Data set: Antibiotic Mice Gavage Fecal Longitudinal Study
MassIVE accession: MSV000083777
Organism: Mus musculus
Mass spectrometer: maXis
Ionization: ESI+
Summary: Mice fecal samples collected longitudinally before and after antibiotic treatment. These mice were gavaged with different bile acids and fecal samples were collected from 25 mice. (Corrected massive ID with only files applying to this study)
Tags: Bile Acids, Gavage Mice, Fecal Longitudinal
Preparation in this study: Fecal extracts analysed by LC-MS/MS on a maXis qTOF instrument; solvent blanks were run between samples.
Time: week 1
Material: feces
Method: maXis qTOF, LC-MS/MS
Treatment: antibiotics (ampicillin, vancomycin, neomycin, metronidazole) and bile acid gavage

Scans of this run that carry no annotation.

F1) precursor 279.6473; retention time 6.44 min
184.0738:100 104.1094:26 112.9917:22 198.9679:14 172.9554:13 216.9800:13 98.9898:11 124.9985:10 180.9583:9 77.0423:8

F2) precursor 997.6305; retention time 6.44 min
520.3405:100 521.3449:26 542.3198:14 184.0737:10 522.3453:7 502.3421:5

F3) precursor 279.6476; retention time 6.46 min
184.0747:100 104.1038:19 255.0023:13 162.9499:12 198.9657:12 210.9684:12 112.9902:11 95.0878:11 190.9657:11 125.0000:11

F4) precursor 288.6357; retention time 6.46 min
184.0730:100 255.9979:26 140.9857:24 272.9885:21 116.9867:21 274.0107:20 124.9999:19 164.9997:19 231.9233:18 274.9849:17

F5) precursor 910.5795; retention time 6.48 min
542.3248:100 543.3295:42 104.1074:30 483.2490:21 484.2495:8 520.3347:7 357.2148:7 244.1300:6 544.3243:6 109.1023:5

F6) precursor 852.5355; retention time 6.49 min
542.3221:100 104.1070:33 483.2462:28 543.3239:20 520.3436:15 484.2426:11 184.0760:8 353.2701:8 544.3344:6 109.1021:6

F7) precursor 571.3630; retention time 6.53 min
217.0846:100 247.0948:23 184.0746:22 216.0790:15 291.0841:15 248.1027:15 496.3647:13 293.1083:8 497.3520:8 281.1663:7

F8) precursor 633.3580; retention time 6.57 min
633.3514:100 130.0844:36 144.1040:31 274.1110:24 165.0903:21 171.1196:18 159.1206:17 131.0830:12 457.3179:12 122.0263:12

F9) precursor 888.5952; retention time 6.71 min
518.3218:100 519.3281:32 104.1073:24 459.2434:12 394.2982:9 496.3411:7 520.3376:6 460.2511:6 518.2390:5

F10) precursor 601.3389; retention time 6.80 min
341.3054:100 199.0211:51 342.3116:41 98.9875:25 155.0107:24 261.0377:18 165.0905:18 423.3204:15 599.3600:15 167.0696:15

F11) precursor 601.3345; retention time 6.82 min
341.3031:100 425.2624:59 199.0211:43 342.3073:35 167.0709:26 217.0340:22 173.0215:21 341.1246:19 155.0131:15 261.0409:12

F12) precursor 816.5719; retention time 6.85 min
544.3393:100 485.2660:36 104.1087:33 545.3398:27 486.2662:12 546.3394:5

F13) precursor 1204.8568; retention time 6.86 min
544.3383:100 545.3395:29 522.3561:13 546.3423:5 485.2588:4 104.1078:4

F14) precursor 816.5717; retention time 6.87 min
544.3375:100 485.2651:40 104.1074:35 545.3394:24 518.3160:18 486.2693:8 459.2659:6 812.5482:5 185.1256:5 546.3247:5

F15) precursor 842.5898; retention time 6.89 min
544.3386:100 104.1080:29 485.2657:26 545.3403:22 486.2719:8 546.3420:8

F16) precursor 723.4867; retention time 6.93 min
723.4919:100 177.0566:11 134.0836:5 177.1128:5 720.4088:5 133.0839:5 277.2195:4 545.3573:4 175.1434:4 376.1512:4

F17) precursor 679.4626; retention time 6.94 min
679.4598:100 351.2540:2 349.2324:2 261.2189:2 463.2857:2 677.4578:1 129.0930:1 427.1840:1 240.9466:1 549.2559:1

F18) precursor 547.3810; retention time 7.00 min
547.3818:100 184.0733:14 104.1101:3 341.3046:2 298.3446:2 177.0564:1 145.0258:1 125.0016:1 104.0894:1 185.0765:1

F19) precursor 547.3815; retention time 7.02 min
547.3815:100 184.0742:55 104.1080:14 530.3586:2 185.0776:2 461.2645:2 125.0001:2 258.1072:2

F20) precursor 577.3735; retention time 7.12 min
137.0603:100 177.0910:84 191.1054:61 161.0596:59 203.0698:37 233.0807:37 163.0777:27 466.3479:16 204.0705:15 141.0162:15

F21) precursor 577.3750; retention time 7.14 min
137.0605:100 177.0918:63 203.0704:39 161.0590:34 277.0709:19 191.1059:15 466.3419:14 233.0797:14 163.0742:12 141.0202:11

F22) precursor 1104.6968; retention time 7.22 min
482.3254:100 483.3234:24 464.3127:21 341.3015:21 342.3055:7 484.3306:4 465.3202:4

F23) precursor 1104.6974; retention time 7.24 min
482.3240:100 483.3260:32 341.3040:24 464.3160:14 484.3316:8 465.3206:5 421.2684:5 342.3081:4

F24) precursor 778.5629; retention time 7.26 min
341.3031:100 482.3220:56 464.3170:19 483.3268:19 421.2716:17 342.3101:17 465.3203:15 310.3057:9 479.2851:7 775.4737:7

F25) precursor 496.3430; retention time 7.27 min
184.0754:100 104.1069:35 313.2733:13 185.0767:12 95.0829:12 246.9590:9 319.1565:7 146.0670:6 163.0166:6 187.1535:6

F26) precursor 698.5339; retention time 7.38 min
346.2722:100 375.2514:33 347.2760:18 347.2184:8 376.2554:7 348.2812:4

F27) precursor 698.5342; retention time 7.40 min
346.2719:100 375.2509:28 347.2178:23 347.2725:18 376.2503:4 348.2221:3 349.2364:3

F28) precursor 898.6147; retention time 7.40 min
546.3510:100 547.3580:26 487.2786:17 104.1062:14 548.3594:5 488.2945:4

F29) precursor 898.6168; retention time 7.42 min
546.3542:100 487.2791:24 547.3613:22 104.1052:19 488.2812:10 548.3429:8 506.3808:5 227.0676:5 546.2731:5 116.0745:5

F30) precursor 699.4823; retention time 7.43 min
346.2733:100 375.2504:58 347.2205:55 554.4379:37 204.1020:29 306.2740:22 347.2768:15 555.4298:12 536.4196:11 696.4627:11
